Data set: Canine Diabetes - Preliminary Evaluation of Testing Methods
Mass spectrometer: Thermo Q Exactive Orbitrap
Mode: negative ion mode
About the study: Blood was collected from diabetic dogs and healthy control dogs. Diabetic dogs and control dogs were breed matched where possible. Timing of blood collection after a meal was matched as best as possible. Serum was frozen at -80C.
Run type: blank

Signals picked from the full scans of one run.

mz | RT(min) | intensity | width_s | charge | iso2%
98.0245 | 8.71 | 7.1e4 | 3 | - | -
429.2106 | 8.71 | 4.7e4 | 3 | 1 | -
217.1081 | 8.72 | 7.8e4 | 3 | - | -
113.0173 | 8.72 | 2.5e4 | 46 | - | -
93.0075 | 8.73 | 7.7e4 | 3 | - | -
261.1342 | 8.73 | 5.3e4 | 2 | 1 | -
187.0976 | 8.74 | 4.5e4 | 7 | - | -
471.2366 | 8.75 | 2.8e4 | 2 | 1 | 35
481.2656 | 8.75 | 6.0e4 | 2 | 1 | -
145.0870 | 8.75 | 3.9e4 | 12 | - | -
239.0537 | 8.76 | 4.8e4 | 7 | - | -
127.0765 | 8.76 | 4.1e4 | 7 | - | -
93.0075 | 8.76 | 8.3e4 | 3 | - | -
90.9800 | 8.76 | 3.2e4 | 20 | - | -
112.9536 | 8.76 | 2.6e4 | 39 | - | -
347.1346 | 8.77 | 2.6e4 | 2 | - | -
172.0696 | 8.78 | 5.1e4 | 8 | 1 | -
98.0245 | 8.78 | 6.7e4 | 2 | - | -
157.0871 | 8.79 | 4.7e4 | 17 | - | -
232.9146 | 8.80 | 1.1e5 | 282 | - | -
305.1605 | 8.81 | 3.5e4 | 2 | 1 | -
92.9276 | 8.82 | 6.2e4 | 6 | - | -
347.1345 | 8.82 | 2.7e4 | 2 | - | -
98.0245 | 8.82 | 7.1e4 | 2 | - | -
93.0075 | 8.84 | 8.5e4 | 6 | - | -
113.0170 | 8.86 | 2.7e4 | 53 | - | -
200.1292 | 8.86 | 2.7e4 | 2 | - | -
201.1133 | 8.87 | 8.8e4 | 3 | 1 | -
92.9745 | 8.87 | 3.7e4 | 20 | - | -
259.1186 | 8.87 | 4.3e4 | 2 | - | -
440.8888 | 8.87 | 2.7e4 | 198 | - | -
90.9814 | 8.88 | 2.5e4 | 4 | - | -
98.0245 | 8.89 | 6.9e4 | 8 | 1 | -
320.8863 | 8.90 | 5.5e4 | 267 | - | -
310.9310 | 8.91 | 1.5e5 | 277 | - | -
93.0075 | 8.93 | 7.9e4 | 4 | - | -
179.0348 | 8.94 | 2.4e4 | 7 | - | -
113.0189 | 8.95 | 2.4e4 | 9 | - | -
93.0075 | 8.97 | 7.5e4 | 2 | - | -
259.1186 | 8.97 | 3.3e4 | 3 | 1 | -
243.9467 | 8.99 | 3.6e4 | 217 | - | -
231.1238 | 8.99 | 5.4e4 | 2 | 1 | -
185.0819 | 8.99 | 3.2e4 | 5 | - | -
429.2106 | 9.01 | 6.0e4 | 5 | 1 | -
92.9276 | 9.05 | 6.1e4 | 13 | - | -
98.0245 | 9.05 | 6.7e4 | 7 | - | -
234.9115 | 9.06 | 3.6e4 | 231 | - | -
94.9248 | 9.07 | 4.6e4 | 29 | - | -
113.0241 | 9.08 | 2.5e4 | 278 | - | -
92.9745 | 9.11 | 3.4e4 | 37 | - | -
149.0243 | 9.12 | 6.8e4 | 18 | - | -
463.2552 | 9.13 | 3.6e4 | 3 | - | -
93.0075 | 9.14 | 8.8e4 | 15 | - | -
148.9733 | 9.14 | 4.9e4 | 82 | - | -
90.9801 | 9.17 | 3.4e4 | 63 | - | -
92.9276 | 9.19 | 6.0e4 | 8 | - | -
252.1367 | 9.20 | 3.5e4 | 2 | - | -
243.1236 | 9.21 | 1.5e5 | 2 | 1 | -
92.9276 | 9.21 | 6.3e4 | 4 | - | -
253.1445 | 9.21 | 3.7e4 | 3 | 1 | -
271.0500 | 9.22 | 1.5e5 | 2 | 1 | -
277.0668 | 9.22 | 8.1e4 | 2 | 1 | -
159.1026 | 9.22 | 4.3e4 | 16 | - | -
339.0372 | 9.22 | 3.7e4 | 2 | - | -
125.0972 | 9.22 | 3.0e4 | 2 | - | -
223.0741 | 9.22 | 2.7e4 | 2 | - | -
98.0245 | 9.22 | 6.5e4 | 14 | - | -
90.9811 | 9.23 | 3.2e4 | 3 | - | -
226.9660 | 9.24 | 3.3e4 | 252 | - | -
191.9459 | 9.24 | 2.3e4 | 204 | - | -
78.9585 | 9.26 | 2.4e4 | 101 | - | -
130.9657 | 9.28 | 3.5e4 | 245 | - | -
145.0870 | 9.29 | 1.3e5 | 9 | - | -
93.0075 | 9.33 | 8.7e4 | 7 | - | -
378.9183 | 9.34 | 6.1e4 | 257 | - | -
98.0245 | 9.35 | 5.9e4 | 6 | - | -
143.0714 | 9.35 | 2.5e4 | 28 | - | -
243.1237 | 9.36 | 7.5e4 | 2 | 1 | -
83.0358 | 9.36 | 2.6e4 | 97 | - | -
91.0296 | 9.36 | 2.3e4 | 11 | - | -
178.9490 | 9.37 | 1.2e5 | 290 | 1 | -
199.0975 | 9.37 | 7.8e4 | 4 | 1 | -
345.2282 | 9.37 | 3.8e4 | 2 | 1 | -
92.9276 | 9.39 | 6.3e4 | 10 | - | -
446.9059 | 9.39 | 2.3e4 | 171 | - | -
163.0626 | 9.41 | 2.5e4 | 1 | - | -
345.2288 | 9.43 | 4.0e4 | 2 | 1 | -
93.0075 | 9.44 | 8.2e4 | 2 | - | -
83.0358 | 9.44 | 2.5e4 | 2 | - | -
148.9497 | 9.45 | 2.5e4 | 189 | - | -
214.1448 | 9.45 | 5.3e4 | 2 | - | -
188.1009 | 9.46 | 2.7e4 | 6 | - | -
83.0358 | 9.47 | 2.7e4 | 10 | - | -
169.0871 | 9.47 | 5.0e4 | 5 | 1 | -
255.0851 | 9.47 | 2.6e4 | 5 | - | -
411.2001 | 9.48 | 2.7e4 | 5 | 1 | -
93.0075 | 9.49 | 8.4e4 | 2 | - | -
227.0925 | 9.49 | 1.4e5 | 3 | 1 | -
170.9443 | 9.51 | 9.7e4 | 315 | - | -
154.0146 | 9.51 | 2.3e4 | 10 | - | -
163.0625 | 9.53 | 3.0e4 | 1 | - | -
128.8780 | 9.53 | 2.3e4 | 203 | - | -
243.1237 | 9.58 | 7.8e4 | 2 | 1 | -
88.0037 | 9.58 | 1.4e5 | 2 | - | -
122.0362 | 9.58 | 1.2e5 | 1 | - | -
136.0517 | 9.58 | 1.1e5 | 1 | - | -
107.0362 | 9.58 | 1.1e5 | 1 | - | -
110.0359 | 9.58 | 8.3e4 | 1 | - | -
145.0516 | 9.58 | 7.4e4 | 1 | - | -
125.0356 | 9.58 | 7.1e4 | 1 | - | -
163.0626 | 9.58 | 6.8e4 | 1 | - | -
134.0362 | 9.58 | 6.8e4 | 1 | - | -
113.0355 | 9.58 | 6.5e4 | 1 | - | -
107.0250 | 9.58 | 6.2e4 | 1 | - | -
140.0466 | 9.58 | 5.6e4 | 1 | - | -
152.0466 | 9.58 | 5.2e4 | 1 | - | -
108.0203 | 9.58 | 5.0e4 | 1 | - | -
148.0517 | 9.58 | 4.8e4 | 1 | - | -
156.9754 | 9.58 | 4.3e4 | 1 | - | -
127.0513 | 9.58 | 4.2e4 | 1 | - | -
99.0197 | 9.58 | 3.9e4 | 2 | - | -
95.0248 | 9.58 | 3.9e4 | 3 | - | -
123.0202 | 9.58 | 3.6e4 | 1 | - | -
200.9652 | 9.58 | 3.5e4 | 2 | - | -
91.0296 | 9.58 | 3.1e4 | 5 | - | -
149.0469 | 9.58 | 2.9e4 | 1 | - | -
218.9459 | 9.58 | 2.8e4 | 2 | - | -
82.0294 | 9.58 | 2.8e4 | 1 | - | -
164.0465 | 9.58 | 2.8e4 | 1 | - | -
150.0673 | 9.58 | 2.8e4 | 1 | - | -
121.0408 | 9.58 | 2.7e4 | 1 | - | -
132.0568 | 9.58 | 2.7e4 | 1 | - | -
126.0309 | 9.58 | 2.6e4 | 1 | - | -
123.0564 | 9.58 | 2.5e4 | 1 | - | -
175.0622 | 9.58 | 2.4e4 | 1 | - | -
98.0245 | 9.59 | 8.1e4 | 16 | - | -
84.0086 | 9.59 | 3.9e4 | 3 | - | -
121.0520 | 9.59 | 2.9e4 | 1 | - | -
112.9535 | 9.59 | 2.7e4 | 52 | - | -
154.9961 | 9.60 | 2.3e4 | 221 | - | -
93.0075 | 9.62 | 8.7e4 | 8 | - | -
122.0362 | 9.62 | 8.8e4 | 2 | - | -
163.0625 | 9.62 | 4.7e4 | 2 | - | -
152.0467 | 9.62 | 3.6e4 | 2 | - | -
107.0443 | 9.62 | 2.7e4 | 2 | - | -
300.9021 | 9.63 | 4.2e4 | 227 | - | -
160.9762 | 9.63 | 3.0e4 | 228 | - | -
343.2125 | 9.63 | 1.1e5 | 3 | 1 | -
122.0362 | 9.66 | 1.0e5 | 2 | - | -
136.0517 | 9.66 | 1.0e5 | 2 | - | -
107.0361 | 9.66 | 9.1e4 | 2 | - | -
163.0625 | 9.66 | 5.8e4 | 2 | - | -
140.0465 | 9.66 | 4.3e4 | 2 | - | -
152.0466 | 9.66 | 4.3e4 | 2 | - | -
121.0519 | 9.66 | 3.8e4 | 2 | - | -
127.0513 | 9.66 | 3.2e4 | 2 | - | -
149.0468 | 9.66 | 2.9e4 | 2 | - | -
132.0568 | 9.66 | 2.6e4 | 2 | - | -
189.1132 | 9.67 | 6.9e4 | 15 | - | -
199.0975 | 9.68 | 4.9e4 | 3 | - | -
91.0296 | 9.68 | 3.3e4 | 6 | - | -
159.1026 | 9.69 | 1.5e5 | 3 | 1 | -
237.1132 | 9.70 | 1.5e5 | 3 | 1 | -
227.0906 | 9.70 | 2.5e4 | 4 | - | -
171.1028 | 9.70 | 7.0e4 | 16 | 1 | -
93.0075 | 9.71 | 8.4e4 | 6 | - | -
467.2860 | 9.71 | 2.7e4 | 2 | - | -
244.9853 | 9.74 | 2.9e4 | 20 | - | -
152.0466 | 9.76 | 9.0e4 | 3 | - | -
116.0352 | 9.76 | 5.6e4 | 59 | - | -
156.9754 | 9.76 | 4.5e4 | 3 | - | -
88.0036 | 9.76 | 1.2e5 | 12 | - | -
92.9745 | 9.76 | 3.2e4 | 15 | - | -
98.0245 | 9.77 | 8.1e4 | 5 | - | -
141.0307 | 9.78 | 4.9e4 | 55 | - | -
200.9652 | 9.78 | 4.1e4 | 4 | - | -
95.0248 | 9.78 | 4.5e4 | 4 | - | -
99.0197 | 9.78 | 3.8e4 | 37 | - | -
90.0095 | 9.78 | 2.5e4 | 8 | - | -
84.0086 | 9.80 | 4.7e4 | 53 | - | -
127.0765 | 9.81 | 3.5e4 | 6 | - | -
223.0951 | 9.85 | 8.6e4 | 2 | 1 | -
112.9536 | 9.86 | 2.8e4 | 59 | - | -
95.0248 | 9.91 | 4.9e4 | 8 | - | -
97.0116 | 9.91 | 2.6e4 | 77 | - | -
343.2125 | 9.93 | 1.6e5 | 3 | 1 | -
185.0820 | 9.93 | 2.6e4 | 6 | - | -
98.0245 | 9.94 | 8.7e4 | 14 | - | -
89.0241 | 9.95 | 1.4e5 | 179 | - | -
241.1081 | 9.96 | 1.1e5 | 3 | 1 | -
137.0357 | 9.96 | 4.9e4 | 67 | - | -
91.0296 | 9.96 | 4.4e4 | 18 | - | -
164.0466 | 9.96 | 4.3e4 | 31 | - | -
166.0622 | 9.96 | 3.5e4 | 30 | - | -
155.0462 | 9.96 | 2.6e4 | 31 | - | -
150.0310 | 9.96 | 2.6e4 | 31 | - | -
239.0924 | 9.97 | 3.7e4 | 3 | - | -
123.0202 | 9.99 | 3.8e4 | 36 | - | -
137.0244 | 10.00 | 1.3e5 | 11 | - | -
155.0714 | 10.00 | 4.2e4 | 5 | - | -
